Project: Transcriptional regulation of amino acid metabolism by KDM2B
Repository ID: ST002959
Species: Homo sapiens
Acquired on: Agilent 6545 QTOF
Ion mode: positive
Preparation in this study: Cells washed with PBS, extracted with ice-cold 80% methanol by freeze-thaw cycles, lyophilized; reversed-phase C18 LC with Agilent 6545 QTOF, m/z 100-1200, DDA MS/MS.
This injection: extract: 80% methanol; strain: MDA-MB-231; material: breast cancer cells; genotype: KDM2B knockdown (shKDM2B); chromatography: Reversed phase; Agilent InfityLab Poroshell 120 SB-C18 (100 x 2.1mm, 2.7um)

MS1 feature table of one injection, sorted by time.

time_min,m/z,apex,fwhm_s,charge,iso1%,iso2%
6.84,153.091,2.9e5,77,1,10,-
6.84,216.159,2.4e5,30,-,-,-
6.85,245.185,1.3e6,4,-,-,-
6.85,529.296,2.0e5,4,1,20,-
6.90,372.259,3.4e5,7,1,20,-
6.90,194.007,3.2e5,188,-,-,-
6.90,202.053,1.9e5,4,-,-,-
6.91,327.201,5.7e5,8,1,16,-
6.91,457.112,5.5e5,5,1,22,4
6.91,358.206,3.0e5,7,1,15,-
6.92,319.193,2.5e5,29,-,-,-
6.93,332.206,4.3e5,13,-,-,-
6.93,320.206,2.7e5,63,1,20,-
6.94,127.979,2.4e5,7,-,-,-
6.94,328.142,2.3e5,4,2,37,-
6.96,97.065,2.7e5,33,-,-,-
6.97,219.112,1.4e6,4,-,-,-
6.97,262.164,6.3e5,69,-,-,-
6.97,202.086,3.6e5,4,-,-,-
6.97,243.133,3.5e5,4,-,-,-
6.97,280.175,1.8e5,6,-,-,-
6.97,130.159,1.6e5,60,-,-,-
6.97,252.143,1.4e5,6,-,-,-
6.98,166.143,8.5e5,6,-,-,-
6.99,276.180,3.9e5,39,-,-,-
6.99,131.106,3.6e5,6,-,-,-
6.99,799.663,3.4e5,5,2,70,-
6.99,639.933,3.1e5,6,-,-,-
6.99,799.915,3.0e5,6,-,-,-
6.99,640.133,2.9e5,6,-,-,-
6.99,639.731,1.8e5,6,1,32,-
6.99,799.412,1.8e5,6,1,46,-
6.99,229.107,1.5e5,92,-,-,-
7.00,248.148,3.3e5,134,1,14,-
7.00,640.333,2.2e5,6,-,-,-
7.02,95.086,4.8e5,10,-,-,-
7.02,86.060,2.9e5,90,-,-,-
7.02,235.169,1.6e5,9,-,-,-
7.03,450.760,2.0e5,4,2,48,-
7.04,180.080,2.9e5,24,-,-,-
7.04,465.377,1.4e5,161,-,-,-
7.05,194.117,4.7e5,4,1,12,-
7.05,232.154,3.8e5,36,1,12,-
7.06,178.086,2.9e5,32,-,-,-
7.06,200.201,1.5e5,91,-,-,-
7.13,320.169,2.2e5,14,1,15,-
7.13,255.169,1.4e5,23,1,25,-
7.15,149.117,1.3e6,4,1,8,-
7.15,192.101,8.0e5,26,1,13,-
7.15,194.175,7.2e5,3,-,-,-
7.15,166.143,4.2e5,4,-,-,-
7.15,766.854,3.2e5,4,2,66,-
7.15,240.086,2.4e5,26,-,-,-
7.15,131.107,1.7e5,4,-,-,-
7.16,302.207,3.6e5,4,1,16,-
7.17,301.187,2.1e5,4,2,30,-
7.19,136.062,3.1e5,48,-,-,-
7.19,951.287,1.6e5,7,-,-,-
7.19,380.184,1.5e5,4,-,-,-
7.19,951.489,1.4e5,4,-,-,-
7.21,307.132,2.4e5,7,-,-,-
7.21,235.180,1.7e5,4,-,-,-
7.22,210.134,1.3e6,4,1,10,-
7.23,457.265,6.1e5,5,1,22,-
7.24,306.191,6.1e5,44,-,-,-
7.24,278.159,3.2e5,51,-,-,-
7.24,109.101,2.6e5,11,-,-,-
7.24,145.122,2.3e5,4,-,-,-
7.25,136.076,3.5e5,3,-,-,-
7.25,459.254,2.2e5,4,1,23,-
7.25,138.091,2.0e5,51,-,-,-
7.26,257.113,2.6e5,4,-,-,-
7.26,143.106,1.9e5,6,-,-,-
7.28,254.102,5.3e5,4,-,-,-
7.28,183.101,2.3e5,213,-,-,-
7.28,320.206,2.0e5,4,1,20,-
7.30,294.191,6.8e5,80,-,-,-
7.31,243.133,5.9e5,4,-,-,-
7.31,587.234,3.7e5,4,1,31,7
7.35,240.122,1.9e5,4,-,-,-
7.36,316.175,2.3e5,40,-,-,-
7.40,308.790,3.2e5,11,2,36,-
7.40,307.132,2.7e5,4,-,-,-
7.42,314.710,4.7e5,5,2,27,-
7.43,371.227,6.5e5,5,1,17,-
7.43,416.284,4.0e5,5,1,21,-
7.43,114.091,3.3e5,19,-,-,-
7.43,402.233,3.2e5,6,1,17,-
7.43,101.060,2.4e5,155,-,-,-
7.43,432.261,2.3e5,5,-,-,-
7.47,685.711,1.7e5,4,3,90,-
7.47,193.143,1.6e5,5,-,-,-
7.48,376.233,7.1e5,13,-,-,-
7.48,177.980,2.6e5,394,-,-,-
7.49,377.145,5.4e5,4,-,-,-
7.49,348.201,4.9e5,16,1,18,-
7.51,320.591,1.7e5,4,2,31,-
7.53,256.036,1.9e5,4,-,-,-
7.53,462.930,1.8e5,4,3,63,-
7.53,213.159,1.4e5,86,-,-,-
7.55,272.148,3.3e5,34,-,-,-
7.55,924.675,3.0e5,4,-,-,-
7.55,300.180,3.0e5,50,1,17,-
7.55,166.086,2.3e5,281,-,-,-
7.55,924.877,1.9e5,4,-,-,-
7.55,927.878,1.8e5,3,-,-,-
7.55,925.077,1.7e5,4,-,-,-
7.55,924.476,1.7e5,6,-,-,-
7.55,819.085,1.5e5,4,-,-,-
7.55,770.566,1.5e5,4,3,102,-
7.55,770.734,1.4e5,4,3,79,-
7.56,149.117,8.3e5,5,1,8,-
7.56,1187.608,4.9e5,6,-,-,-
7.56,1187.361,4.3e5,6,2,114,-
7.56,594.183,3.9e5,5,2,55,-
7.56,1188.109,3.4e5,6,-,-,-
7.56,136.062,2.9e5,58,-,-,-
7.56,1187.110,1.9e5,6,-,-,-
7.56,594.058,1.8e5,6,-,-,-
7.57,950.689,1.4e6,6,-,-,-
7.57,791.907,1.1e6,6,3,126,-
7.57,679.066,9.4e5,6,-,-,-
7.57,679.208,9.2e5,6,-,-,-
7.57,950.888,8.2e5,6,-,-,-
7.57,678.923,7.7e5,6,-,-,-
7.57,949.888,7.2e5,6,-,-,-
7.57,679.351,6.1e5,6,-,-,-
7.57,594.308,5.3e5,6,-,-,-
7.57,681.496,4.7e5,10,-,-,-
7.57,594.434,4.0e5,6,-,-,-
7.57,679.494,3.7e5,6,-,-,-
7.57,91.039,3.2e5,235,-,-,-
7.57,678.780,3.1e5,6,-,-,-
7.57,594.559,3.0e5,4,-,-,-
7.57,994.107,2.3e5,6,-,-,-
7.57,954.290,2.1e5,5,-,-,-
7.57,679.637,1.9e5,6,-,-,-
7.57,791.572,1.5e5,5,-,-,-
7.59,953.690,1.1e6,9,-,-,-
7.59,953.891,7.3e5,5,-,-,-
7.59,993.505,6.9e5,6,-,-,-
7.59,791.743,6.5e5,5,3,217,-
7.59,794.909,6.3e5,10,-,-,-
7.59,795.077,4.8e5,9,-,-,-
7.59,993.706,4.7e5,6,-,-,-
7.59,993.305,4.3e5,6,1,22,-
7.59,954.089,4.3e5,8,-,-,-
7.59,828.087,3.9e5,6,-,-,-
7.59,993.907,3.6e5,6,-,-,-
7.59,996.702,2.8e5,4,1,22,-
7.59,681.637,2.6e5,6,-,-,-
7.59,596.435,2.5e5,10,-,-,-
7.59,709.933,2.2e5,6,-,-,-
7.59,996.505,2.2e5,5,-,-,-
7.59,596.558,2.1e5,6,-,-,-
7.59,709.790,2.0e5,4,-,-,-
7.59,681.780,1.8e5,5,-,-,-
7.59,830.754,1.8e5,5,3,87,-
7.59,795.410,1.6e5,6,-,-,-
7.59,621.193,1.6e5,4,-,-,-
7.59,830.585,1.5e5,4,3,109,-
7.60,827.921,2.9e5,6,3,159,-
7.60,996.902,2.6e5,4,-,-,-
7.60,828.420,2.5e5,6,-,-,-
7.60,710.221,2.4e5,5,-,-,-
7.60,710.077,2.2e5,5,-,-,-
7.60,997.102,2.2e5,4,-,-,-
7.60,827.754,1.6e5,6,1,75,-
7.60,710.364,1.5e5,4,-,-,-
7.61,244.215,2.8e5,3,2,29,-
7.61,993.104,1.7e5,4,-,-,-
7.63,279.169,3.7e5,4,1,24,-
7.63,261.036,1.8e5,4,-,-,-
7.63,985.505,1.6e5,3,-,-,-
7.63,390.248,1.6e5,23,-,-,-
7.65,145.049,1.6e5,108,-,-,-
7.66,596.186,4.2e5,6,-,-,-
7.66,595.934,3.4e5,6,-,-,-
7.66,680.781,2.7e5,6,-,-,-
7.67,952.894,1.3e6,6,-,-,-
7.67,794.243,1.1e6,6,3,112,-
7.67,794.746,1.0e6,6,-,-,-
7.67,353.116,1.0e6,4,1,18,-
7.67,956.293,1.0e6,6,-,-,-
7.67,956.490,1.0e6,5,1,10,-
7.67,956.090,8.1e5,6,1,28,-
7.67,681.068,7.9e5,6,-,-,-
7.67,680.925,7.5e5,4,-,-,-
7.67,681.211,7.3e5,6,-,-,-
7.67,797.079,7.1e5,6,-,-,-
7.67,952.692,6.3e5,6,-,-,-
7.67,681.354,6.2e5,6,-,-,-
7.67,794.078,4.6e5,6,-,-,-
7.67,796.909,4.5e5,5,3,126,-
7.67,596.061,4.4e5,6,-,-,-
7.67,797.410,4.3e5,5,-,-,-
7.67,1191.115,4.1e5,6,-,-,-
7.67,378.860,4.0e5,11,2,30,-
7.67,260.185,3.9e5,4,-,-,-
7.67,956.891,3.8e5,6,-,-,-
7.67,1190.863,3.3e5,4,2,85,-
7.67,955.889,3.1e5,6,-,-,-
7.67,959.096,3.1e5,5,-,-,-
7.67,596.309,2.9e5,6,-,-,-
7.67,959.294,2.7e5,5,-,-,-
7.67,1191.613,2.6e5,6,-,-,-
7.67,598.185,2.1e5,6,-,-,-
7.67,796.743,2.1e5,5,1,74,-
7.67,597.936,2.0e5,4,2,75,-
7.67,958.894,1.9e5,5,-,-,-
7.67,683.066,1.7e5,5,-,-,-
7.67,595.810,1.6e5,4,-,-,-
7.67,799.414,1.5e5,6,-,-,-
7.67,782.865,1.5e5,4,2,69,-
7.67,599.687,1.4e5,4,2,48,-
7.68,683.497,3.6e5,5,-,-,-
7.68,683.354,3.5e5,5,-,-,-
7.68,598.311,1.6e5,6,-,-,-
7.69,956.693,6.0e5,6,-,-,-
7.69,683.209,2.4e5,6,-,-,-
7.69,959.493,1.9e5,4,-,-,-
7.69,683.640,1.9e5,4,-,-,-
7.71,378.358,8.1e5,12,-,-,-
7.71,288.180,5.3e5,40,1,16,-
7.71,316.211,3.0e5,14,1,18,-
7.71,503.281,2.4e5,4,-,-,-
7.71,598.061,2.2e5,6,-,-,-
7.71,292.138,2.2e5,18,-,-,-
7.71,372.222,1.6e5,5,-,-,-
7.72,336.191,2.0e5,4,-,-,-
7.73,483.227,3.0e5,4,1,24,-
7.74,908.273,4.7e5,7,-,-,-
7.74,757.230,2.5e5,6,-,-,-
7.74,568.174,2.2e5,5,-,-,-
7.74,569.675,1.5e5,6,-,-,-
7.75,646.913,1.4e6,4,-,-,-
7.75,566.175,1.4e6,4,-,-,-
7.75,905.276,1.4e6,4,-,-,-
7.75,754.062,1.3e6,5,3,125,-
7.75,1130.838,1.3e6,5,1,26,-
7.75,754.565,1.1e6,4,-,-,-
7.75,1130.589,9.8e5,5,2,114,-
7.75,646.340,9.6e5,4,1,23,-
7.75,905.477,8.3e5,4,-,-,-
7.75,1131.343,7.8e5,4,-,-,-
7.75,647.054,7.7e5,4,-,-,-
7.75,565.674,7.3e5,4,-,-,-
7.75,904.471,7.3e5,4,-,-,-
7.75,753.896,5.9e5,4,1,68,-
7.75,1130.341,4.9e5,4,-,-,-
7.75,566.424,4.8e5,4,-,-,-
7.75,527.276,4.5e5,4,-,-,-
7.75,527.053,3.4e5,4,3,89,-
7.75,756.728,2.6e5,7,3,121,-
7.75,588.267,2.3e5,3,2,46,-
7.75,700.644,2.2e5,4,-,-,-
7.75,503.155,2.2e5,3,-,-,-
7.75,817.249,2.2e5,4,-,-,-
7.75,139.075,2.1e5,192,-,-,-
7.75,503.044,2.0e5,5,3,58,-
7.75,341.116,2.0e5,4,-,-,-
7.75,817.082,1.9e5,4,3,81,-
7.75,980.697,1.9e5,7,-,-,-
7.75,980.499,1.9e5,6,-,-,-
7.75,566.550,1.8e5,5,-,-,-
7.75,700.787,1.5e5,4,-,-,-
7.75,817.585,1.5e5,4,-,-,-
7.75,613.315,1.5e5,6,-,-,-
7.75,211.096,1.5e5,8,-,-,-
7.75,958.670,1.4e5,6,-,-,-
7.76,1184.610,1.5e6,5,2,114,-
7.76,677.206,1.3e6,5,1,30,-
7.76,1185.356,1.2e6,6,-,-,-
7.76,592.683,1.0e6,5,1,15,-
7.76,332.657,9.6e5,37,-,-,-
7.76,678.068,8.9e5,5,-,-,-
7.76,593.433,8.2e5,4,-,-,-
7.76,1184.359,6.0e5,6,-,-,-
7.76,527.164,5.2e5,4,-,-,-
7.76,647.199,2.9e5,5,-,-,-
7.76,527.498,1.5e5,8,-,-,-
7.78,567.923,3.8e5,7,-,-,-
7.78,567.798,3.7e5,8,2,69,-
7.78,1189.360,2.6e5,5,-,-,-
7.78,260.149,2.1e5,46,-,-,-
7.78,292.174,1.8e5,12,-,-,-
7.78,595.433,1.8e5,8,-,-,-
7.79,951.689,9.7e5,6,-,-,-
7.79,594.932,7.7e5,6,-,-,-
7.79,595.058,6.4e5,6,-,-,-
7.79,595.183,5.1e5,6,-,-,-
7.79,954.292,4.4e5,7,-,-,-
7.79,394.196,3.7e5,4,-,-,-
7.79,595.308,3.7e5,6,-,-,-
7.79,756.895,3.7e5,7,-,-,-
7.79,908.473,3.3e5,6,-,-,-
7.79,593.560,2.5e5,5,-,-,-
7.79,681.780,2.4e5,4,-,-,-
7.79,1188.607,2.4e5,7,2,99,-
7.79,649.198,2.4e5,7,-,-,-
7.79,910.877,2.0e5,6,-,-,-
7.79,596.685,2.0e5,6,-,-,-
7.79,596.934,1.9e5,6,-,-,-
7.79,567.673,1.7e5,6,-,-,-
7.79,649.341,1.6e5,6,-,-,-
7.79,958.871,1.5e5,4,-,-,-
7.80,950.887,5.5e5,6,-,-,-
7.80,680.065,5.1e5,6,-,-,-
7.80,908.074,4.6e5,7,-,-,-
7.80,954.089,4.5e5,8,-,-,-
7.80,907.872,4.4e5,6,1,29,-
7.80,649.054,3.9e5,7,-,-,-
7.80,568.048,3.7e5,7,-,-,-
7.80,795.410,3.4e5,5,-,-,-
7.80,648.768,3.4e5,6,-,-,-
7.80,795.243,3.3e5,7,-,-,-
7.80,648.912,3.2e5,8,-,-,-
7.80,792.575,3.1e5,13,-,-,-
7.80,681.924,2.4e5,6,-,-,-
7.80,1134.591,2.3e5,8,2,91,-
7.80,908.674,2.0e5,7,-,-,-
7.80,677.062,1.9e5,6,-,-,-
7.81,951.086,1.3e6,6,1,23,-
7.81,792.908,1.2e6,6,3,75,-
7.81,792.741,9.2e5,6,3,106,-
7.81,679.779,7.2e5,6,-,-,-
7.81,679.922,6.4e5,6,-,-,-
7.81,951.889,5.8e5,6,-,-,-
7.81,680.209,3.7e5,5,-,-,-
7.81,1188.859,3.0e5,6,-,-,-
7.81,682.068,2.6e5,5,-,-,-
7.81,680.350,2.2e5,4,-,-,-
7.81,954.692,2.1e5,6,-,-,-
7.81,795.577,1.9e5,7,-,-,-
7.81,907.671,1.6e5,8,-,-,-
7.81,910.675,1.5e5,8,-,-,-
7.82,497.479,8.1e5,19,2,53,-
7.82,679.636,7.9e5,6,-,-,-
7.82,594.808,7.3e5,6,-,-,-
7.82,357.087,6.2e5,5,1,22,-
7.82,679.493,3.6e5,8,-,-,-
7.82,954.490,3.3e5,6,-,-,-
7.82,466.049,3.3e5,4,1,22,-
7.82,155.106,2.1e5,130,-,-,-
7.82,435.030,2.1e5,3,-,-,-
7.82,419.057,1.8e5,4,-,-,-
7.82,648.625,1.8e5,8,-,-,-
7.82,130.987,1.6e5,246,-,-,-
7.82,515.969,1.4e5,11,-,-,-
7.83,594.683,4.2e5,6,-,-,-
7.83,332.991,2.9e5,28,-,-,-
7.83,596.809,2.2e5,3,-,-,-
7.83,498.482,1.9e5,15,2,32,-
7.83,594.559,1.7e5,5,-,-,-
7.83,185.117,1.5e5,13,-,-,-
7.83,682.210,1.5e5,6,-,-,-
7.83,756.561,1.4e5,4,-,-,-
7.85,244.154,2.3e5,28,-,-,-
7.86,277.635,1.6e5,4,-,-,-
7.87,524.254,3.4e5,4,1,27,-
7.87,540.248,1.9e5,5,1,36,-
7.87,679.352,1.5e5,5,-,-,-
7.87,249.995,1.4e5,29,-,-,-
7.87,371.207,1.4e5,5,2,51,-
7.88,277.118,2.9e5,4,-,-,-
7.88,950.690,1.4e5,6,-,-,-
7.89,415.253,6.6e5,4,1,20,-
7.89,427.911,6.5e5,11,1,20,-
7.89,446.258,3.3e5,4,1,21,-
7.89,412.208,3.3e5,6,1,20,-
7.89,476.287,2.5e5,5,-,-,-
7.90,460.311,4.7e5,4,1,16,-
7.92,206.081,5.1e5,5,1,14,-
7.94,286.164,3.2e5,17,1,15,-
7.94,314.196,2.6e5,13,1,20,-
7.94,527.094,2.0e5,4,-,-,-
7.95,274.164,1.2e6,18,-,-,-
7.95,465.277,4.5e5,5,2,55,-
7.95,465.528,3.9e5,5,-,-,-
7.95,320.169,2.5e5,49,-,-,-
7.95,527.295,2.1e5,4,-,-,-
7.95,658.868,1.9e5,5,-,-,-
7.95,292.139,1.6e5,7,-,-,-
7.95,659.117,1.6e5,5,-,-,-
7.95,303.199,1.4e5,20,-,-,-
7.96,217.106,4.6e5,6,-,-,-
7.96,167.106,2.2e5,154,-,-,-
7.96,527.496,1.5e5,6,-,-,-
7.96,208.097,1.5e5,4,-,-,-
7.99,302.196,9.8e5,19,-,-,-
7.99,823.429,3.1e5,5,3,118,-
7.99,706.226,2.9e5,5,-,-,-
7.99,988.713,2.9e5,4,-,-,-
7.99,988.513,2.8e5,6,-,-,-
7.99,706.080,2.6e5,5,-,-,-
7.99,991.512,2.3e5,6,-,-,-
7.99,991.712,1.9e5,5,-,-,-
7.99,706.368,1.9e5,6,-,-,-
7.99,991.112,1.9e5,6,1,35,-
7.99,618.074,1.7e5,6,-,-,-
